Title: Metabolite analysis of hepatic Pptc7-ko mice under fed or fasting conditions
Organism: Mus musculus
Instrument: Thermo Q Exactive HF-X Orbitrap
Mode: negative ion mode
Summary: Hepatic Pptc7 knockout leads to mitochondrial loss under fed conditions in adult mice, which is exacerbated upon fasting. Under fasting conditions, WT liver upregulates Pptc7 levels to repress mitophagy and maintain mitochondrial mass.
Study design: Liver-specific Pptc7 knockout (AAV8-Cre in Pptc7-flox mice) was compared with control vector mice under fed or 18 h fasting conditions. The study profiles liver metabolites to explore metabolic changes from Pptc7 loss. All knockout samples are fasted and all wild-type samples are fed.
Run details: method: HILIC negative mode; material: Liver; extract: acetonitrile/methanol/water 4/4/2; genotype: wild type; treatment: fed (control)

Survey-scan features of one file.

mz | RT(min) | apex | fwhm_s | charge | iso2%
234.975 | 0.80 | 7.3e5 | 21 | - | -
372.865 | 0.80 | 7.2e5 | 12 | - | -
247.028 | 0.80 | 6.8e5 | 3 | - | -
434.861 | 0.81 | 5.2e6 | 17 | 1 | -
248.939 | 0.81 | 3.7e6 | 3 | - | -
392.905 | 0.81 | 2.1e6 | 18 | 1 | -
252.127 | 0.81 | 1.9e6 | 5 | - | -
474.853 | 0.81 | 1.8e6 | 52 | - | -
207.011 | 0.81 | 1.6e6 | 3 | - | -
315.927 | 0.81 | 1.5e6 | 57 | - | -
482.294 | 0.81 | 1.2e6 | 5 | - | -
351.220 | 0.81 | 1.2e6 | 15 | - | -
516.809 | 0.81 | 1.1e6 | 18 | - | -
476.247 | 0.81 | 8.8e5 | 5 | - | -
487.342 | 0.81 | 8.8e5 | 4 | - | -
140.907 | 0.81 | 8.2e5 | 7 | - | -
455.316 | 0.81 | 7.8e5 | 5 | - | -
492.279 | 0.81 | 7.8e5 | 8 | - | -
175.060 | 0.81 | 7.4e5 | 8 | - | -
376.890 | 0.81 | 7.2e5 | 17 | - | -
294.942 | 0.81 | 7.0e5 | 14 | - | -
233.978 | 0.81 | 6.8e5 | 20 | - | -
250.934 | 0.81 | 6.7e5 | 3 | - | -
296.802 | 0.81 | 6.0e5 | 6 | - | -
181.991 | 0.82 | 2.3e6 | 4 | - | -
180.033 | 0.82 | 8.9e5 | 7 | - | -
330.901 | 0.82 | 6.4e5 | 43 | - | -
335.222 | 0.82 | 6.3e5 | 11 | - | -
257.990 | 0.83 | 2.3e6 | 8 | - | -
120.037 | 0.83 | 8.4e5 | 16 | - | -
177.091 | 0.83 | 7.9e5 | 6 | - | -
328.053 | 0.84 | 9.7e5 | 5 | - | -
83.024 | 0.84 | 7.1e5 | 12 | - | -
248.005 | 0.85 | 1.5e6 | 3 | - | -
253.144 | 0.85 | 1.5e6 | 11 | - | -
192.980 | 0.85 | 8.2e5 | 5 | - | -
233.856 | 0.85 | 6.6e5 | 4 | - | -
93.034 | 0.85 | 6.2e5 | 8 | - | -
163.075 | 0.85 | 6.1e5 | 12 | - | -
253.017 | 0.86 | 5.1e6 | 3 | 1 | -
137.023 | 0.86 | 3.3e6 | 8 | - | -
203.996 | 0.86 | 1.1e6 | 5 | - | -
104.016 | 0.86 | 8.5e5 | 11 | - | -
142.952 | 0.87 | 5.0e6 | 3 | - | -
138.940 | 0.87 | 3.7e6 | 3 | - | -
139.978 | 0.87 | 1.0e6 | 3 | - | -
233.897 | 0.87 | 8.2e5 | 4 | - | -
180.878 | 0.88 | 3.0e6 | 5 | - | -
157.900 | 0.88 | 2.1e6 | 3 | - | -
193.950 | 0.88 | 1.5e6 | 4 | - | -
364.086 | 0.88 | 9.3e5 | 4 | - | -
473.327 | 0.88 | 3.0e6 | 16 | - | -
269.139 | 0.88 | 1.1e6 | 5 | - | -
340.118 | 0.88 | 6.8e5 | 3 | - | -
251.052 | 0.88 | 5.9e5 | 6 | - | -
90.001 | 0.89 | 2.5e6 | 5 | - | -
236.078 | 0.89 | 1.5e6 | 3 | - | -
154.025 | 0.89 | 9.8e5 | 3 | - | -
171.011 | 0.89 | 9.0e5 | 9 | - | -
206.996 | 0.89 | 7.6e5 | 6 | - | -
188.111 | 0.89 | 7.4e5 | 4 | - | -
188.002 | 0.90 | 5.2e6 | 3 | - | -
311.061 | 0.90 | 3.4e6 | 3 | 1 | -
186.051 | 0.90 | 2.4e6 | 3 | - | -
314.035 | 0.90 | 2.1e6 | 3 | - | -
393.064 | 0.90 | 1.2e6 | 5 | - | -
341.160 | 0.91 | 2.9e6 | 4 | 1 | -
227.982 | 0.91 | 2.7e6 | 9 | - | -
401.181 | 0.91 | 1.5e6 | 3 | - | -
279.995 | 0.91 | 1.0e6 | 4 | - | -
95.024 | 0.91 | 8.4e5 | 4 | - | -
116.933 | 0.92 | 2.8e6 | 3 | - | -
327.145 | 0.92 | 2.1e6 | 2 | - | -
236.871 | 0.92 | 9.5e5 | 4 | - | -
249.007 | 0.92 | 8.6e5 | 4 | - | -
297.462 | 0.92 | 8.4e5 | 3 | - | -
159.102 | 0.92 | 6.8e5 | 26 | - | -
401.899 | 0.94 | 6.0e5 | 4 | - | -
129.055 | 0.95 | 4.9e6 | 10 | - | -
396.930 | 0.95 | 2.4e6 | 8 | - | -
101.023 | 0.95 | 2.4e6 | 5 | - | -
231.943 | 0.95 | 1.3e6 | 5 | - | -
387.166 | 0.95 | 1.1e6 | 5 | - | -
113.023 | 0.95 | 1.0e6 | 4 | - | -
119.946 | 0.95 | 8.5e5 | 10 | - | -
125.035 | 0.95 | 8.1e5 | 4 | - | -
209.948 | 0.95 | 7.9e5 | 4 | - | -
278.032 | 0.95 | 7.2e5 | 6 | - | -
223.082 | 0.95 | 6.0e5 | 4 | - | -
276.943 | 0.95 | 2.8e6 | 4 | - | -
343.139 | 0.95 | 2.0e6 | 4 | - | -
209.154 | 0.95 | 1.6e6 | 11 | 1 | -
418.913 | 0.95 | 1.4e6 | 4 | - | -
358.945 | 0.95 | 1.4e6 | 4 | - | -
421.093 | 0.95 | 1.2e6 | 4 | - | -
236.005 | 0.95 | 1.1e6 | 3 | - | -
85.028 | 0.95 | 1.0e6 | 4 | - | -
198.903 | 0.95 | 1.0e6 | 4 | - | -
419.171 | 0.95 | 9.7e5 | 3 | - | -
243.899 | 0.95 | 9.4e5 | 4 | - | -
